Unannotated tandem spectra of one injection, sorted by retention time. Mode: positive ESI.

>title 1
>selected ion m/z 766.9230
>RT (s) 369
#MZ|Intensity
607.3434|385
584.3258|268
583.3226|703
509.2782|270
508.2754|942
480.2797|247
410.2114|203
409.2070|770
381.2121|345
345.1823|182
344.1806|1000
310.1386|160
227.1021|252
169.1333|188

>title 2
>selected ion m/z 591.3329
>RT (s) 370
#MZ|Intensity
537.3078|104
409.2434|81
391.2323|117
330.1810|138
316.1839|91
308.1948|144
302.1839|227
263.1374|48
230.1119|56
229.1539|70
216.1417|150
215.1381|1000
177.1131|51
133.0851|102

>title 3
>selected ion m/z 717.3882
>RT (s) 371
#MZ|Intensity
607.3448|150
584.3258|174
583.3237|457
509.2787|138
508.2757|497
480.2801|130
455.2638|127
409.2073|455
381.2116|179
342.1798|103
310.1379|111
246.1147|115
245.1126|1000
169.1339|112

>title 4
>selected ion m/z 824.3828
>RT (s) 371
#MZ|Intensity
647.3016|190
563.2145|101
562.2139|398
534.2179|267
492.1788|149
491.1766|606
473.1669|202
441.2536|140
440.2486|586
376.1491|129
230.1593|102
229.1539|1000
217.0807|89
212.1023|197

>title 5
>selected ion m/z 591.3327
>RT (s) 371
#MZ|Intensity
537.3030|84
409.2476|70
391.2328|68
330.1808|113
316.1883|88
308.1959|134
304.1489|91
302.1842|238
230.1127|88
229.1548|73
216.1406|122
215.1383|1000
133.0846|89
130.0649|60

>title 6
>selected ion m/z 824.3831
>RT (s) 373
#MZ|Intensity
647.3023|200
563.2150|104
562.2141|338
534.2192|257
492.1806|159
491.1769|628
473.1663|210
441.2502|140
440.2481|583
376.1502|119
230.1558|111
229.1537|1000
217.0809|134
212.1018|242

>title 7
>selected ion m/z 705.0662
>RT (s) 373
#MZ|Intensity
638.3508|109
584.3240|102
583.3227|299
534.2182|102
455.2646|140
440.2470|180
342.1796|154
254.1485|169
246.1169|104
245.1125|1000
244.1297|101
229.1550|509
226.1546|269
212.1012|110

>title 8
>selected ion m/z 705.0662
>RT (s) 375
#MZ|Intensity
584.3280|125
583.3246|227
534.2204|216
440.2495|266
316.1121|190
254.1507|123
245.1119|816
245.0764|167
244.1270|131
230.1562|173
230.1120|117
229.1536|1000
226.1540|177
212.1011|166

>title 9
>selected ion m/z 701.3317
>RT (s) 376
#MZ|Intensity
647.3026|147
534.2160|169
440.2493|258
316.1137|254
288.1178|105
245.1126|206
245.0763|197
244.1288|83
230.1545|135
230.1110|85
229.1543|1000
227.0654|86
215.1384|75
212.1024|191

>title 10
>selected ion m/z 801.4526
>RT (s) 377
#MZ|Intensity
799.5071|105
638.3510|80
459.2628|47
412.1830|55
409.2399|49
362.1961|36
361.1947|219
360.1909|1000
344.1788|46
263.1388|120
245.1129|37
244.1277|49
230.1132|40
229.1546|71

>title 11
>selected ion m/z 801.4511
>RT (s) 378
#MZ|Intensity
799.5041|213
638.3541|88
432.2103|104
375.1361|101
361.1939|249
360.1904|1000
344.1819|106
263.1382|176
245.1168|86
244.1274|97
229.1552|217
215.1372|73
177.1119|81
133.0851|116

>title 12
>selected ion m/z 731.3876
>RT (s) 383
#MZ|Intensity
584.3284|271
583.3245|360
536.2708|212
437.2039|406
406.1940|562
385.2155|270
384.2135|876
366.2040|230
267.1323|444
245.1121|1000
244.1284|267
230.1124|205
229.1535|611
215.1395|259

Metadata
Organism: Staphylococcus aureus
Mass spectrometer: maXis
Preparation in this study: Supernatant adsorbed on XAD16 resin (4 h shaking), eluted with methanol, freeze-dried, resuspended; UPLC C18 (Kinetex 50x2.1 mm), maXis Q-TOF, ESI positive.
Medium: BHI liquid medium
Treatment: monoculture
Method: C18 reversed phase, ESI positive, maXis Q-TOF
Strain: JE2
Setting: anaerobic culture
Material: culture supernatant XAD16 extract
Study: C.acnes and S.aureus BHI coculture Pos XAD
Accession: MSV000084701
